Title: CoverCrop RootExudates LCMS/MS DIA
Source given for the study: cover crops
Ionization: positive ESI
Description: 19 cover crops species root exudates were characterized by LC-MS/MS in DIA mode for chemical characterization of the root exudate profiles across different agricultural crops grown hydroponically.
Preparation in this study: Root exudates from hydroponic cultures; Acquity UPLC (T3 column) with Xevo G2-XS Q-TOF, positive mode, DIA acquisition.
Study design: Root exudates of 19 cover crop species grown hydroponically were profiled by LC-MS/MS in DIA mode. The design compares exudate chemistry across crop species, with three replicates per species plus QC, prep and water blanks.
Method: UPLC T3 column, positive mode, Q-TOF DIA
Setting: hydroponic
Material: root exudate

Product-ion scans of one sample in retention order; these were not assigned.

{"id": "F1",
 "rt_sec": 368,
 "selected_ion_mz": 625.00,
 "mass_to_charge": [114.092,285.076,387.234,427.266,437.341,438.345,439.355,455.352,456.355,457.362,473.362,474.366,498.229,506.356,507.359,530.297,530.799,563.304,607.330,613.372,619.431],
 "intensity": [4,20,6,11,25,7,5,100,31,9,43,13,5,19,5,14,6,9,9,10,8]}

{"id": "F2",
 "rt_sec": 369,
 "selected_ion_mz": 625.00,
 "mass_to_charge": [285.076,427.266,437.341,438.345,439.356,455.352,456.355,457.364,473.363,474.366,475.375,498.230,506.356,530.298,563.304,607.329,613.374,619.427],
 "intensity": [9,5,25,7,7,100,31,11,42,13,5,5,11,8,5,5,10,6]}

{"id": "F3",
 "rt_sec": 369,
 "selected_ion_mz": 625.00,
 "mass_to_charge": [281.129,285.076,421.346,427.267,437.341,438.345,439.356,455.352,456.356,457.365,473.363,474.367,475.376,498.230,506.357,530.298,607.329,613.374,615.388,619.428],
 "intensity": [6,5,5,7,26,7,11,100,31,14,43,13,7,4,6,5,5,10,6,7]}

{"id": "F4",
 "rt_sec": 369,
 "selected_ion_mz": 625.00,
 "mass_to_charge": [191.180,281.129,387.235,421.346,427.267,433.277,437.342,438.345,439.357,440.360,455.352,456.355,457.365,458.370,473.363,474.366,475.376,498.229,499.236,506.356,512.251,597.379,607.331,613.373,615.388,616.393,619.432],
 "intensity": [6,11,5,12,15,4,26,8,23,7,100,31,19,5,43,13,9,5,5,4,6,6,8,10,12,4,9]}

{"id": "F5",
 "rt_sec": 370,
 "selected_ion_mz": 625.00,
 "mass_to_charge": [114.092,191.179,281.129,387.235,421.346,422.349,427.267,428.270,433.277,437.341,438.344,439.357,440.360,455.352,456.355,457.365,458.370,467.229,473.362,474.366,475.376,498.231,499.238,512.251,597.378,598.383,607.329,613.373,615.388,616.392,619.436,620.439],
 "intensity": [6,9,21,7,29,9,26,5,9,26,8,54,17,100,31,30,8,5,44,13,11,5,10,12,14,5,13,10,26,9,19,6]}

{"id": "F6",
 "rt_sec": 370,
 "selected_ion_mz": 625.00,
 "mass_to_charge": [114.092,191.180,281.129,387.235,403.336,421.347,422.350,427.267,433.278,437.342,439.357,440.361,455.352,456.356,457.367,458.371,467.231,473.363,474.367,475.378,481.088,499.238,499.740,512.251,597.379,598.383,607.331,613.374,615.389,616.393,619.438,620.443],
 "intensity": [8,10,29,10,7,57,18,31,14,22,100,31,81,25,41,10,7,35,10,12,7,15,8,16,27,10,18,8,46,16,37,12]}

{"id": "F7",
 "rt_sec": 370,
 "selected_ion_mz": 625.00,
 "mass_to_charge": [114.092,191.180,281.128,387.235,389.248,403.336,407.240,421.346,422.350,423.358,427.266,433.277,437.341,439.357,440.361,455.352,456.356,457.367,458.372,473.362,475.377,481.088,499.237,499.739,512.250,579.369,597.378,598.382,607.330,615.389,616.392,619.439,620.442],
 "intensity": [9,7,21,9,6,7,7,60,18,7,22,18,13,100,30,41,11,30,8,15,7,7,17,7,12,6,30,11,17,45,16,39,12]}

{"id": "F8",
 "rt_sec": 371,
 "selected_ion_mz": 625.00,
 "mass_to_charge": [84.960,91.054,114.092,119.086,201.047,279.094,281.128,387.234,389.249,403.336,407.241,421.346,422.350,423.358,425.251,427.266,433.277,437.342,439.357,440.361,455.351,457.366,473.361,481.088,499.238,499.739,512.251,597.378,598.382,607.329,615.388,616.392,619.440,620.442],
 "intensity": [8,7,12,7,7,9,15,9,9,7,10,59,17,8,8,14,24,9,100,31,22,27,8,8,16,8,9,30,10,22,46,16,43,14]}

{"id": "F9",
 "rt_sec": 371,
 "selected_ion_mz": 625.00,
 "mass_to_charge": [84.960,91.054,114.092,133.087,201.048,266.192,279.094,281.127,329.136,387.235,389.249,407.240,421.347,422.350,423.359,425.251,427.266,433.278,439.357,440.361,455.351,457.367,481.087,498.604,499.240,522.281,552.311,595.365,597.378,607.329,608.336,615.388,616.394,619.439,620.443],
 "intensity": [16,13,21,13,14,11,13,17,31,13,15,17,65,18,10,14,10,41,100,30,17,26,10,13,21,11,11,12,31,44,12,45,17,46,15]}

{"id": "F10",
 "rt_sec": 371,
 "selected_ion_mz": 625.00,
 "mass_to_charge": [84.960,91.054,114.092,115.055,128.062,129.069,133.087,141.071,201.047,252.175,266.191,279.093,329.136,330.140,351.214,387.234,389.250,407.240,421.345,425.250,433.277,439.356,440.360,457.367,498.605,498.941,522.281,552.310,552.812,563.302,595.365,597.376,607.329,608.332,615.388,619.439],
 "intensity": [18,20,26,15,17,14,20,11,16,12,13,15,100,18,12,12,21,21,37,16,53,64,17,14,20,15,15,27,13,13,18,19,58,13,26,32]}

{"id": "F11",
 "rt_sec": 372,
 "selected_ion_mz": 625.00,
 "mass_to_charge": [84.960,91.055,105.034,114.091,115.055,128.063,129.069,133.087,141.070,152.062,153.069,155.085,183.117,201.047,252.175,266.192,279.094,281.121,315.120,329.136,330.140,389.249,407.241,421.345,425.251,433.277,439.357,498.605,522.283,552.310,552.812,563.304,595.367,607.330,615.389,619.440],
 "intensity": [10,15,9,13,10,14,7,11,9,7,7,10,7,8,7,7,9,10,6,100,17,10,9,9,7,26,16,7,6,23,11,10,11,23,6,6]}

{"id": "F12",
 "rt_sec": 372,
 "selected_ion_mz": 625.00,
 "mass_to_charge": [84.960,91.054,105.034,114.092,115.054,128.062,129.069,133.088,141.070,143.086,152.062,153.070,155.086,165.070,167.084,183.117,201.047,211.111,229.125,252.176,266.193,279.094,281.120,329.136,330.140,389.250,407.241,427.233,433.277,439.356,552.311,552.813,563.303,595.366,607.331],
 "intensity": [6,11,8,8,8,10,5,6,8,4,7,6,9,4,4,6,6,5,4,5,5,6,7,100,17,6,5,5,16,5,21,11,9,7,10]}
